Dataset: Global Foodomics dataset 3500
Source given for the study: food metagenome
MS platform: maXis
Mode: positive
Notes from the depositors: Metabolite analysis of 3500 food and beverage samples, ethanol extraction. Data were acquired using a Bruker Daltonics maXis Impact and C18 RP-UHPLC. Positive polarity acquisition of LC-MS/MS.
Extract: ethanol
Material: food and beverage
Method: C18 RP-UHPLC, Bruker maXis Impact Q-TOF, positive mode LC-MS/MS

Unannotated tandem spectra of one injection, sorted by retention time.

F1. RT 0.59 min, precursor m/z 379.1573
  Masse 85.0295 Int. 4
  Masse 90.0576 Int. 6
  Masse 127.0369 Int. 4
  Masse 184.0968 Int. 6
  Masse 202.1072 Int. 10
  Masse 203.0542 Int. 5
  Masse 213.1206 Int. 5
  Masse 217.1073 Int. 6
  Masse 220.1187 Int. 16
  Masse 379.1588 Int. 100

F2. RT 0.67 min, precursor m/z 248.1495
  Masse 71.0492 Int. 5
  Masse 89.0406 Int. 5
  Masse 117.0331 Int. 17
  Masse 117.0571 Int. 4
  Masse 133.0141 Int. 4
  Masse 134.0813 Int. 10
  Masse 135.0450 Int. 27
  Masse 145.0280 Int. 21
  Masse 163.0386 Int. 100
  Masse 200.0706 Int. 5

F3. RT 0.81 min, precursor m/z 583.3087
  Masse 183.1497 Int. 17
  Masse 211.1452 Int. 18
  Masse 226.1187 Int. 16
  Masse 243.0479 Int. 17
  Masse 258.1067 Int. 12
  Masse 365.0844 Int. 11
  Masse 373.1749 Int. 45
  Masse 470.2255 Int. 100
  Masse 471.2291 Int. 25
  Masse 583.3071 Int. 20

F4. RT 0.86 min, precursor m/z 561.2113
  Masse 132.0822 Int. 2
  Masse 144.0817 Int. 3
  Masse 146.0592 Int. 15
  Masse 159.0921 Int. 4
  Masse 188.0706 Int. 100
  Masse 189.0741 Int. 11
  Masse 205.0973 Int. 19
  Masse 206.1008 Int. 3

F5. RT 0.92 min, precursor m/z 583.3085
  Masse 183.1479 Int. 15
  Masse 188.0716 Int. 15
  Masse 198.1251 Int. 9
  Masse 211.1424 Int. 19
  Masse 226.1161 Int. 18
  Masse 276.1175 Int. 9
  Masse 373.1697 Int. 45
  Masse 470.2259 Int. 100
  Masse 471.2256 Int. 23
  Masse 583.3083 Int. 20

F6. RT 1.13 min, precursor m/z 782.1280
  Masse 144.0807 Int. 100
  Masse 145.0841 Int. 12
  Masse 161.1076 Int. 17
  Masse 162.1104 Int. 3
  Masse 622.0284 Int. 24
  Masse 623.0322 Int. 4

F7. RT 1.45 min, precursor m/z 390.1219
  Masse 149.0713 Int. 6
  Masse 163.0866 Int. 8
  Masse 248.0916 Int. 5
  Masse 263.1166 Int. 100
  Masse 264.1205 Int. 17
  Masse 292.1427 Int. 8
  Masse 361.0968 Int. 14

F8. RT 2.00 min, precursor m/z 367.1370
  Masse 117.0333 Int. 12
  Masse 120.0827 Int. 6
  Masse 145.0318 Int. 6
  Masse 159.0995 Int. 6
  Masse 163.0389 Int. 33
  Masse 164.0715 Int. 7
  Masse 185.0423 Int. 6
  Masse 219.0172 Int. 10
  Masse 367.1354 Int. 100

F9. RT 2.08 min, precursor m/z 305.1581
  Masse 141.0540 Int. 10
  Masse 156.0791 Int. 5
  Masse 158.0603 Int. 4
  Masse 305.1582 Int. 100

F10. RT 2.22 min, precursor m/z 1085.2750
  Masse 163.0388 Int. 12
  Masse 164.0445 Int. 3
  Masse 355.1041 Int. 4
  Masse 377.0850 Int. 100
  Masse 378.0899 Int. 24
  Masse 379.0940 Int. 4
  Masse 383.1258 Int. 6

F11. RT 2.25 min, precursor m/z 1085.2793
  Masse 163.0392 Int. 15
  Masse 164.0445 Int. 4
  Masse 355.1017 Int. 4
  Masse 377.0848 Int. 100
  Masse 378.0869 Int. 20
  Masse 379.0869 Int. 4
  Masse 383.1272 Int. 5
  Masse 399.0676 Int. 3

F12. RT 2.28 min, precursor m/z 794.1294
  Masse 144.0799 Int. 100
  Masse 145.0842 Int. 8
  Masse 163.0371 Int. 4
  Masse 173.1075 Int. 63
  Masse 174.1124 Int. 18
  Masse 381.1114 Int. 5
  Masse 399.0691 Int. 10
  Masse 403.0964 Int. 15
  Masse 622.0295 Int. 32
  Masse 623.0272 Int. 5

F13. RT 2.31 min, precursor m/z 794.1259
  Masse 144.0805 Int. 100
  Masse 145.0841 Int. 5
  Masse 173.1075 Int. 80
  Masse 174.1112 Int. 11
  Masse 381.1160 Int. 9
  Masse 397.0806 Int. 7
  Masse 399.0657 Int. 4
  Masse 403.0942 Int. 12
  Masse 415.0928 Int. 4
  Masse 622.0285 Int. 26

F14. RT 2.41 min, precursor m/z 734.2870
  Masse 137.0593 Int. 21
  Masse 145.0491 Int. 5
  Masse 179.0705 Int. 26
  Masse 180.0848 Int. 4
  Masse 197.0824 Int. 14
  Masse 376.1607 Int. 7
  Masse 378.1076 Int. 4
  Masse 381.1166 Int. 100
  Masse 382.1201 Int. 8
  Masse 397.0828 Int. 4

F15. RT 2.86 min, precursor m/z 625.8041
  Masse 379.1007 Int. 7
  Masse 393.9699 Int. 5
  Masse 477.9900 Int. 6
  Masse 478.9927 Int. 5
  Masse 498.3022 Int. 6
  Masse 540.0053 Int. 7
  Masse 541.0073 Int. 9
  Masse 622.0289 Int. 50
  Masse 623.0320 Int. 100
  Masse 624.0333 Int. 15

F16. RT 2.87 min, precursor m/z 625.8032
  Masse 373.1808 Int. 5
  Masse 379.1003 Int. 7
  Masse 477.9882 Int. 6
  Masse 498.3034 Int. 4
  Masse 540.0056 Int. 13
  Masse 541.0111 Int. 8
  Masse 558.0143 Int. 4
  Masse 622.0274 Int. 53
  Masse 623.0326 Int. 100
  Masse 624.0329 Int. 17

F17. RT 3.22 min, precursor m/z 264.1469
  Masse 98.0596 Int. 44
  Masse 173.0590 Int. 36
  Masse 186.0300 Int. 48
  Masse 194.0715 Int. 38
  Masse 201.0548 Int. 90
  Masse 205.0637 Int. 99
  Masse 222.0677 Int. 70
  Masse 233.0596 Int. 86
  Masse 237.0905 Int. 65
  Masse 250.0613 Int. 100

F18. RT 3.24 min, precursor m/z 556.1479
  Masse 126.0583 Int. 4
  Masse 132.0835 Int. 10
  Masse 153.0175 Int. 100
  Masse 154.0205 Int. 7
  Masse 195.1163 Int. 6
  Masse 203.1039 Int. 5
  Masse 273.0761 Int. 27
  Masse 274.0740 Int. 6
  Masse 300.1571 Int. 9
  Masse 446.2440 Int. 6

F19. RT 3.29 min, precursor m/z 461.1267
  Masse 86.0963 Int. 12
  Masse 163.0768 Int. 13
  Masse 167.0685 Int. 12
  Masse 195.1005 Int. 11
  Masse 213.0718 Int. 100
  Masse 213.1143 Int. 11
  Masse 214.0762 Int. 12
  Masse 271.0406 Int. 16
  Masse 415.1936 Int. 15
  Masse 459.1801 Int. 19

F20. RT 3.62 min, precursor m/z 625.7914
  Masse 457.2079 Int. 13
  Masse 457.7052 Int. 8
  Masse 535.7595 Int. 31
  Masse 536.2614 Int. 24
  Masse 540.0078 Int. 11
  Masse 592.3804 Int. 8
  Masse 622.0269 Int. 50
  Masse 623.0295 Int. 100
  Masse 624.0316 Int. 15
  Masse 625.7919 Int. 8

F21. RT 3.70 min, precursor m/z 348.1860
  Masse 112.1123 Int. 12
  Masse 123.0436 Int. 100
  Masse 124.0472 Int. 14
  Masse 129.1022 Int. 13
  Masse 165.0550 Int. 12
  Masse 222.1123 Int. 85
  Masse 223.1157 Int. 11
  Masse 293.1848 Int. 23
  Masse 303.0493 Int. 68
  Masse 304.0527 Int. 14

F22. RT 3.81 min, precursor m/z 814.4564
  Masse 135.0800 Int. 52
  Masse 255.2106 Int. 61
  Masse 435.2744 Int. 84
  Masse 436.2783 Int. 25
  Masse 557.3444 Int. 22
  Masse 574.3740 Int. 100
  Masse 575.3760 Int. 48
  Masse 605.3696 Int. 94
  Masse 606.3722 Int. 40
  Masse 634.3960 Int. 42

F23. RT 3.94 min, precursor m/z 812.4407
  Masse 572.3567 Int. 9
  Masse 574.3725 Int. 27
  Masse 590.3676 Int. 10
  Masse 592.3828 Int. 24
  Masse 634.3937 Int. 16
  Masse 752.4202 Int. 30
  Masse 753.4237 Int. 14
  Masse 754.4356 Int. 100
  Masse 755.4392 Int. 38
  Masse 812.4406 Int. 29

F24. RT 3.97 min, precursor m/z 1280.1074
  Masse 1030.5197 Int. 4
  Masse 1048.5292 Int. 3
  Masse 1090.5414 Int. 4
  Masse 1210.5811 Int. 21
  Masse 1211.5842 Int. 13
  Masse 1212.5891 Int. 5
  Masse 1270.6031 Int. 100
  Masse 1271.6056 Int. 66
  Masse 1272.6078 Int. 29
  Masse 1273.6108 Int. 9

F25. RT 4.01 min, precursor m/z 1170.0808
  Masse 163.0599 Int. 10
  Masse 255.2109 Int. 10
  Masse 273.2200 Int. 13
  Masse 432.3465 Int. 15
  Masse 1032.5353 Int. 52
  Masse 1033.5355 Int. 30
  Masse 1034.5355 Int. 11
  Masse 1050.5450 Int. 100
  Masse 1051.5475 Int. 53
  Masse 1052.5513 Int. 20

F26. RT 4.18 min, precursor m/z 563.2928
  Masse 145.0489 Int. 13
  Masse 430.3308 Int. 19
  Masse 457.2052 Int. 41
  Masse 457.7065 Int. 15
  Masse 490.3519 Int. 23
  Masse 512.2410 Int. 11
  Masse 526.7548 Int. 41
  Masse 527.2554 Int. 16
  Masse 535.7598 Int. 100
  Masse 536.2612 Int. 37

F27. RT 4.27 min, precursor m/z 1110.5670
  Masse 576.3880 Int. 19
  Masse 577.3897 Int. 7
  Masse 636.4106 Int. 33
  Masse 637.4136 Int. 12
  Masse 1032.5361 Int. 74
  Masse 1033.5394 Int. 40
  Masse 1034.5439 Int. 13
  Masse 1092.5564 Int. 100
  Masse 1093.5591 Int. 61
  Masse 1094.5636 Int. 22

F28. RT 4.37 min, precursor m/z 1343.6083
  Masse 273.2204 Int. 6
  Masse 295.1031 Int. 7
  Masse 413.3050 Int. 6
  Masse 415.3204 Int. 100
  Masse 416.3240 Int. 27
  Masse 417.3343 Int. 21
  Masse 418.3389 Int. 5
  Masse 577.3727 Int. 17
  Masse 578.3760 Int. 5
  Masse 579.3868 Int. 7

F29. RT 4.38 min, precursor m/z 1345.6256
  Masse 163.0597 Int. 4
  Masse 295.1023 Int. 6
  Masse 325.1130 Int. 4
  Masse 415.3206 Int. 100
  Masse 416.3242 Int. 29
  Masse 417.3326 Int. 10
  Masse 577.3735 Int. 17
  Masse 578.3763 Int. 6
  Masse 579.3854 Int. 3
  Masse 1033.5221 Int. 3

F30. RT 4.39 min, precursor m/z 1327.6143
  Masse 163.0595 Int. 9
  Masse 295.1021 Int. 10
  Masse 325.1124 Int. 7
  Masse 415.3206 Int. 100
  Masse 416.3240 Int. 28
  Masse 417.3354 Int. 37
  Masse 418.3394 Int. 10
  Masse 577.3728 Int. 16
  Masse 579.3885 Int. 14
  Masse 709.4164 Int. 6

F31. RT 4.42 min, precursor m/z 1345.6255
  Masse 163.0596 Int. 7
  Masse 295.1017 Int. 9
  Masse 325.1129 Int. 6
  Masse 401.3414 Int. 7
  Masse 415.3204 Int. 100
  Masse 416.3248 Int. 29
  Masse 417.3341 Int. 15
  Masse 577.3731 Int. 15
  Masse 578.3770 Int. 5
  Masse 579.3859 Int. 5

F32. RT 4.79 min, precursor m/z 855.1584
  Masse 273.0760 Int. 38
  Masse 329.0321 Int. 42
  Masse 347.0434 Int. 83
  Masse 348.0439 Int. 15
  Masse 365.0534 Int. 70
  Masse 366.0594 Int. 15
  Masse 583.0957 Int. 55
  Masse 584.0948 Int. 17
  Masse 601.1024 Int. 100
  Masse 602.1052 Int. 31

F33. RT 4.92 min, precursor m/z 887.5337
  Masse 515.2941 Int. 4
  Masse 516.3003 Int. 3
  Masse 740.4903 Int. 3
  Masse 887.5330 Int. 100

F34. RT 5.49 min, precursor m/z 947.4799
  Masse 660.4446 Int. 5
  Masse 678.4414 Int. 8
  Masse 903.4912 Int. 19
  Masse 904.4927 Int. 11
  Masse 947.4836 Int. 100

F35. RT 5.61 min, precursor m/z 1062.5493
  Masse 163.0613 Int. 5
  Masse 255.2115 Int. 10
  Masse 256.2105 Int. 7
  Masse 273.2205 Int. 54
  Masse 274.2239 Int. 21
  Masse 435.2681 Int. 6
  Masse 444.3478 Int. 100
  Masse 445.3509 Int. 32
  Masse 606.4042 Int. 14
  Masse 607.4074 Int. 6

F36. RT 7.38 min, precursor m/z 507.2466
  Masse 124.9387 Int. 13
  Masse 170.9787 Int. 36
  Masse 227.0068 Int. 7
  Masse 245.0167 Int. 2
  Masse 325.2125 Int. 4
  Masse 461.2011 Int. 11
  Masse 462.2095 Int. 5
  Masse 479.2157 Int. 3
  Masse 505.3112 Int. 9
  Masse 507.2471 Int. 100

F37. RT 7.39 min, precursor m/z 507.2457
  Masse 124.9372 Int. 20
  Masse 142.9457 Int. 3
  Masse 170.9792 Int. 48
  Masse 227.0066 Int. 10
  Masse 325.2116 Int. 6
  Masse 461.2043 Int. 15
  Masse 462.2057 Int. 4
  Masse 479.2229 Int. 3
  Masse 505.3156 Int. 26
  Masse 507.2459 Int. 100

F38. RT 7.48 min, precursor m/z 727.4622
  Masse 507.2453 Int. 3
  Masse 508.2492 Int. 2
  Masse 727.4604 Int. 100

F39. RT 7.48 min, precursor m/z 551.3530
  Masse 199.0929 Int. 4
  Masse 551.3546 Int. 100

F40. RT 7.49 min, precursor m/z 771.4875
  Masse 507.2416 Int. 3
  Masse 771.4882 Int. 100

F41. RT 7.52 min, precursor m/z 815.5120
  Masse 121.0632 Int. 1
  Masse 631.5675 Int. 2
  Masse 632.5607 Int. 1
  Masse 812.5625 Int. 1
  Masse 815.5132 Int. 100

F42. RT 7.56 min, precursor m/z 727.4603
  Masse 727.4606 Int. 100

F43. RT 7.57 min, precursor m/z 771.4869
  Masse 771.4868 Int. 100

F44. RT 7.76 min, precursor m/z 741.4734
  Masse 507.2461 Int. 4
  Masse 741.4754 Int. 100

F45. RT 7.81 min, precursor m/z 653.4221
  Masse 467.3635 Int. 4
  Masse 483.2521 Int. 7
  Masse 653.4247 Int. 100

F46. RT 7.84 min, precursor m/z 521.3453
  Masse 184.0723 Int. 2
  Masse 433.1547 Int. 2
  Masse 519.2657 Int. 32
  Masse 521.3455 Int. 100

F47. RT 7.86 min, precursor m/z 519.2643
  Masse 184.0742 Int. 1
  Masse 421.2157 Int. 1
  Masse 433.1522 Int. 2
  Masse 434.1639 Int. 1
  Masse 447.1741 Int. 1
  Masse 517.3669 Int. 1
  Masse 519.2639 Int. 100

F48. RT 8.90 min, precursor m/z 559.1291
  Masse 357.0701 Int. 5
  Masse 559.1324 Int. 100

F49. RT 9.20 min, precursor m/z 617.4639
  Masse 148.9956 Int. 19
  Masse 331.9525 Int. 18
  Masse 415.9738 Int. 19
  Masse 475.9946 Int. 24
  Masse 477.9894 Int. 50
  Masse 540.0062 Int. 100
  Masse 558.0193 Int. 32
  Masse 614.4362 Int. 18
  Masse 615.3627 Int. 28
  Masse 617.4604 Int. 91

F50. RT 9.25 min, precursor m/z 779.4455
  Masse 277.1815 Int. 6
  Masse 317.1709 Int. 10
  Masse 335.1787 Int. 6
  Masse 653.4391 Int. 100
  Masse 654.4457 Int. 40
  Masse 655.4375 Int. 6
  Masse 671.4517 Int. 5
  Masse 775.5415 Int. 8
  Masse 776.5558 Int. 5
  Masse 779.4445 Int. 69

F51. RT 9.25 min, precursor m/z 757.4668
  Masse 137.0603 Int. 18
  Masse 184.0737 Int. 18
  Masse 249.1886 Int. 18
  Masse 277.1794 Int. 86
  Masse 278.1827 Int. 23
  Masse 337.2747 Int. 11
  Masse 613.4449 Int. 100
  Masse 614.4459 Int. 37
  Masse 631.4557 Int. 13
  Masse 755.5023 Int. 61

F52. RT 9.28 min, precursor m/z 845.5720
  Masse 845.5751 Int. 100

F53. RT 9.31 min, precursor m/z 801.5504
  Masse 184.0747 Int. 4
  Masse 801.5490 Int. 100

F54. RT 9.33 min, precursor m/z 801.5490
  Masse 801.4338 Int. 3
  Masse 801.5496 Int. 100

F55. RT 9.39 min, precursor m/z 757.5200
  Masse 184.0744 Int. 26
  Masse 689.3743 Int. 5
  Masse 757.5241 Int. 100

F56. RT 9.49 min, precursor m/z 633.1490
  Masse 223.0618 Int. 2
  Masse 301.0677 Int. 2
  Masse 355.0735 Int. 3
  Masse 357.0663 Int. 4
  Masse 633.1503 Int. 100

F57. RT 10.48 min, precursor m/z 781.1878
  Masse 148.9995 Int. 5
  Masse 355.0673 Int. 4
  Masse 781.1877 Int. 100

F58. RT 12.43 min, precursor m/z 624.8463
  Masse 90.9757 Int. 3
  Masse 158.9632 Int. 3
  Masse 216.9192 Int. 3
  Masse 226.9528 Int. 4
  Masse 317.8776 Int. 4
  Masse 477.9870 Int. 3
  Masse 540.0031 Int. 11
  Masse 558.0156 Int. 3
  Masse 622.0269 Int. 100
  Masse 623.0300 Int. 15

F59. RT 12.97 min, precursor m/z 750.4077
  Masse 148.9974 Int. 11
  Masse 158.9621 Int. 8
  Masse 216.9256 Int. 7
  Masse 226.9534 Int. 8
  Masse 295.8945 Int. 8
  Masse 709.3802 Int. 100
  Masse 710.3806 Int. 59
  Masse 711.3815 Int. 46
  Masse 712.3798 Int. 18
  Masse 747.4961 Int. 10

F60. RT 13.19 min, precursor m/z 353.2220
  Masse 124.0857 Int. 15
  Masse 148.0886 Int. 37
  Masse 149.0907 Int. 5
  Masse 230.1390 Int. 100
  Masse 231.1410 Int. 16
  Masse 254.1422 Int. 7
